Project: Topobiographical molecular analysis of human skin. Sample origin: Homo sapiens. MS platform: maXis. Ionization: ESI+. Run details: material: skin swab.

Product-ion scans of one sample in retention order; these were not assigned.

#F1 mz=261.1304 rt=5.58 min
strong (>30%): 100.967 113.061 125.017 125.988 126.095 127.077 131.085 137.133 155.108 198.190 209.162 245.230

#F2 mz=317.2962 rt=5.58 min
strong (>30%): 149.059
medium (5-30%): 105.034 111.117 150.062 203.178 245.237 253.252 263.247 277.136 279.185
weak (<5%): 123.117 157.128 166.131 221.216

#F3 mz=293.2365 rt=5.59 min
strong (>30%): 151.113 155.105 163.114 177.130 193.123 223.131 224.134 233.149 275.202 275.232 277.223 291.197
medium (5-30%): 149.094 205.117

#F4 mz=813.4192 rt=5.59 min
strong (>30%): 91.053 105.069 117.070 129.069 159.117 169.102 195.114 209.133 251.180 311.202 393.183 453.221 513.246 732.347

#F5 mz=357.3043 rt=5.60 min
strong (>30%): 105.034 163.074
medium (5-30%): 101.069 115.995 117.004 129.068 130.049 147.077 211.207 261.232 279.119 295.159 303.234 311.211

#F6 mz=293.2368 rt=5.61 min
strong (>30%): 151.112
medium (5-30%): 109.064 123.115 135.117 152.113 159.117 165.127 177.128 211.160 223.133 229.199 247.204 275.199 291.188

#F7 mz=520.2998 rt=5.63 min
strong (>30%): 117.091 163.076
medium (5-30%): 105.033 164.080 165.082 184.075 207.065 221.116 239.127 265.106 323.146 369.137 370.137 507.504

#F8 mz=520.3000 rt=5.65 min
strong (>30%): 117.090 163.075
medium (5-30%): 105.031 164.074 184.072 221.118 239.126 265.107 323.148 337.280 484.328 498.493 503.221 518.325

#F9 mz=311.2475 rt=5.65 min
strong (>30%): 293.211
medium (5-30%): 93.061 97.940 125.061 125.094 144.055 151.112 172.106 190.120 211.131 257.184 275.196 294.213 295.132

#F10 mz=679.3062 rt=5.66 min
strong (>30%): 337.106 365.135
medium (5-30%): 307.177 338.110 339.112 366.137 679.304
weak (<5%): 155.147 335.223 365.320 442.210 503.363 591.302 676.353

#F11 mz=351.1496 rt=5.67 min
strong (>30%): 103.078 109.065 132.091 133.080 147.005 151.097 159.050 239.968 245.136 264.158 265.025 332.143 332.226 349.203

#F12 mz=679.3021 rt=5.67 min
strong (>30%): 337.102 365.135
medium (5-30%): 335.218 338.105 351.117 366.140 677.382
weak (<5%): 243.111 265.177 292.194 297.181 351.219 363.214 367.140

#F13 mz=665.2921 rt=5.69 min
strong (>30%): 337.105 351.120 352.121
medium (5-30%): 109.109 132.095 155.098 338.106 339.103 349.192 352.210 353.131 363.172 420.209 486.729

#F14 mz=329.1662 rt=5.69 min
strong (>30%): 149.059 163.076
medium (5-30%): 91.054 105.033 106.036 109.096 119.049 120.051 150.062 207.057 244.154 248.968 293.208 295.226

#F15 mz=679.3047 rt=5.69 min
strong (>30%): 337.104 351.120 365.137
medium (5-30%): 102.067 218.122 295.095 338.104 352.123 353.122 366.141 367.136 498.148
weak (<5%): 185.133 205.119

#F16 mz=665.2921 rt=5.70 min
strong (>30%): 337.105 351.121
medium (5-30%): 338.108 352.125 353.121 663.338
weak (<5%): 284.111 295.695 409.152

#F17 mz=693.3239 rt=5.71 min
strong (>30%): 351.118 352.122 365.134
medium (5-30%): 133.087 171.075 253.199 273.152 296.198 359.218 362.229 366.141 377.223 690.400 691.431

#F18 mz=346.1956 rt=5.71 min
strong (>30%): 119.048 149.060 163.075
medium (5-30%): 91.057 93.932 105.031 146.100 150.065 154.962 164.080 165.085 229.125 293.215 329.220

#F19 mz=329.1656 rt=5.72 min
strong (>30%): 105.033 149.060
medium (5-30%): 111.080 115.076 119.048 121.098 163.074 164.079 203.034 204.075 287.213 290.162 293.212 295.224

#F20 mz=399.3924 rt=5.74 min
strong (>30%): 296.295
medium (5-30%): 297.298

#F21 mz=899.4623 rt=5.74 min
strong (>30%): 145.101 155.083 157.095 195.117 207.121 209.137 235.148 249.169 277.193 278.195 337.216 479.238 480.249 539.253

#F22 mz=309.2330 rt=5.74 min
strong (>30%): 193.122
medium (5-30%): 123.044 124.047 194.125 291.193
weak (<5%): 125.098 263.205 293.209

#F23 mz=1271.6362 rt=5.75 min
strong (>30%): 912.415 971.419 972.416 1031.448 1091.472 1092.474 1151.481 1152.481 1211.505 1212.506 1268.587
medium (5-30%): 851.385 911.403 1032.458

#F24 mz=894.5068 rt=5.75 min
strong (>30%): 105.068 107.087 131.085 133.100 147.113 155.085 169.100 193.099 277.195 338.220 517.278 817.385 818.405
medium (5-30%): 441.772

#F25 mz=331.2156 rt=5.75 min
strong (>30%): 105.034 149.060
medium (5-30%): 150.063 151.066 233.152 296.253
weak (<5%): 106.034 107.089 196.124 291.060

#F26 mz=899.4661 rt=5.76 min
strong (>30%): 117.068 133.101 141.072 146.100 168.089 197.129 202.134 207.119 211.151 337.210 442.277 539.266 659.294 849.862

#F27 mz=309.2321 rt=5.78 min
strong (>30%): 291.195
medium (5-30%): 107.086 125.096 135.081 153.092 163.071 165.090 171.102 177.123 245.192 246.186 263.201 273.184 292.198

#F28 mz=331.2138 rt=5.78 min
strong (>30%): 105.033 149.060
medium (5-30%): 106.036 150.063 193.048
weak (<5%): 132.976 186.073 189.085 259.242 260.047 261.077 273.225 279.219 329.123

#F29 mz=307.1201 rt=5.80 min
strong (>30%): 163.074 291.195
medium (5-30%): 105.033 153.092 154.092 163.118 165.092 171.098 245.189 263.198 264.198 273.186 283.040 292.201

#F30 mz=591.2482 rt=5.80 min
strong (>30%): 307.093
medium (5-30%): 102.069 127.082 156.092 163.072 195.076 211.168 221.134 225.146 295.104 308.101 325.027 331.149 396.700

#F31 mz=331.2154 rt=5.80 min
strong (>30%): 149.059
medium (5-30%): 105.032 106.038 150.062
weak (<5%): 137.094 179.000 196.143 197.192 216.085 227.098 267.181 293.213 313.288 321.199

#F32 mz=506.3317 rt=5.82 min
strong (>30%): 365.267
medium (5-30%): 107.075 195.181 200.036 256.166 282.221 306.275 315.195 346.206 366.276 367.264 370.170 449.796 503.338

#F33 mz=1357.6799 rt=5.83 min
strong (>30%): 997.454 1057.466 1118.486 1177.490 1178.512 1237.515 1238.527 1238.619 1297.533 1298.545 1353.618
medium (5-30%): 275.134 616.337 1354.615

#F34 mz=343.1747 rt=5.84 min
strong (>30%): 163.075
medium (5-30%): 103.060 105.033 106.036 149.139 165.082 173.128 198.098 225.188 240.230 261.103 279.196 307.226 341.357

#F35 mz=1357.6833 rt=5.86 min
strong (>30%): 213.123 219.116 938.421 997.442 1117.470 1118.485 1177.497 1178.497 1237.522 1238.541 1239.533 1297.541 1298.548 1299.539

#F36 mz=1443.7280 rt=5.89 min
strong (>30%): 1323.563 1324.583 1383.577 1384.591 1385.597 1438.600
medium (5-30%): 149.100 641.370 903.406 963.445 1084.480 1144.568 1204.539 1263.553

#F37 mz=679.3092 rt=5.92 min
strong (>30%): 337.105 365.135
medium (5-30%): 317.179 335.196 338.108 366.142 677.339
weak (<5%): 336.180 337.197 353.199 679.317

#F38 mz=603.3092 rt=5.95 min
strong (>30%): 261.110 365.133
medium (5-30%): 133.112 168.105 215.023 262.119 263.115 337.104 339.051 366.140 413.697 435.160 450.292 601.365

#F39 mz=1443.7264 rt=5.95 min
strong (>30%): 1203.527 1264.550 1323.556 1324.569 1383.592 1384.594 1439.631
medium (5-30%): 245.133 347.213 1263.526 1265.540 1326.584 1385.583 1441.650

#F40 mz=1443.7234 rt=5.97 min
strong (>30%): 217.101 582.336 1023.446 1263.562 1264.534 1323.580 1324.570 1325.549 1383.600 1384.588 1385.593
medium (5-30%): 205.113 207.114 310.174

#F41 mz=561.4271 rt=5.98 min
strong (>30%): 121.063 201.165 233.190 261.116 276.154 431.220 433.767 499.289 546.346 552.868 553.365 555.853 556.398 559.328

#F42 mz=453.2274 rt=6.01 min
strong (>30%): 118.078 121.065 133.083 144.079 155.073 165.089 166.086 209.114 210.115 221.137 226.113 320.184 389.211 451.310

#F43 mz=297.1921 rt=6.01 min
strong (>30%): 105.032 125.095 143.109 145.023 149.132 168.110 171.118 179.142 199.031 215.174 229.089 235.242 293.040 295.066

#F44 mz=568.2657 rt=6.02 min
strong (>30%): 149.059 193.086 341.101
medium (5-30%): 105.034 150.062 194.088 195.092 342.108 385.131 566.323
weak (<5%): 133.091 330.340 450.287 488.336

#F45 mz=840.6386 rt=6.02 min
strong (>30%): 95.049 118.077 165.089 175.093 181.100 233.191 257.192 353.230 369.195 401.147 427.228 499.284 687.177 823.532

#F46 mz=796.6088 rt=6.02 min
strong (>30%): 121.063 135.080 209.119 217.086 233.188 513.296 591.549 600.885 608.184 639.181 748.251 779.515 780.529 781.524

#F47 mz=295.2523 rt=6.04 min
strong (>30%): 179.143 277.215
medium (5-30%): 107.087 121.103 135.116 147.118 149.128 152.114 160.987 161.132 177.125 179.003 197.008 278.218

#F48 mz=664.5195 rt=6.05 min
strong (>30%): 105.035 365.133 647.436
medium (5-30%): 177.112 211.148 276.167 321.224 362.131 366.133 368.153 424.205 433.088 495.674 648.442

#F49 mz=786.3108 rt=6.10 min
strong (>30%): 444.097 462.105
medium (5-30%): 105.035 125.102 163.076 179.003 189.096 220.029 445.102 446.091 446.118 446.234 463.112 613.402

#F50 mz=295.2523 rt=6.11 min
strong (>30%): 151.112 277.216 278.219
medium (5-30%): 105.068 107.085 133.101 147.081 161.133 165.126 189.125 207.137 231.209 249.220 259.203

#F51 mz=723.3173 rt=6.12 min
strong (>30%): 381.109
medium (5-30%): 382.113 383.111
weak (<5%): 384.111

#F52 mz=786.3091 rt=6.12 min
strong (>30%): 163.073 444.096 462.108
medium (5-30%): 105.034 125.097 160.991 277.083 278.289 340.073 444.145 445.101 447.087 463.114 464.125

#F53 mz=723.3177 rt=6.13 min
strong (>30%): 381.109
medium (5-30%): 382.110 383.109
weak (<5%): 384.117

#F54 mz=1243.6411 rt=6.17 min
strong (>30%): 131.081 159.118 171.119 245.138 275.174 943.428 1003.446 1063.472 1065.461 1123.506 1124.486 1183.511 1184.519 1239.586

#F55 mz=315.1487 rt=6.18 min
strong (>30%): 105.032 149.060
medium (5-30%): 106.040 115.957 137.099 139.145 150.062 165.171 167.170 179.141 229.071 245.228 263.096 299.265

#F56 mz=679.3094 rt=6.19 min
strong (>30%): 337.104 365.135
medium (5-30%): 338.110 366.137

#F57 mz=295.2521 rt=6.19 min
strong (>30%): 277.216
medium (5-30%): 95.048 107.087 125.095 133.102 149.134 153.092 161.131 221.162 231.211 241.194 249.221 250.224 278.220

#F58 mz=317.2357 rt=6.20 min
strong (>30%): 105.033 149.060
medium (5-30%): 137.096 149.132 150.065 165.164 175.074 177.093 179.181 186.043 197.019 223.101 246.233 262.222

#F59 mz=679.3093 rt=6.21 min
strong (>30%): 337.105 365.136
medium (5-30%): 338.106 366.140
weak (<5%): 367.140

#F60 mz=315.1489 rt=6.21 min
strong (>30%): 105.033 149.060
medium (5-30%): 99.935 133.098 135.121 157.125 184.147 189.173 236.124 238.102 245.228 263.233 264.245 313.232
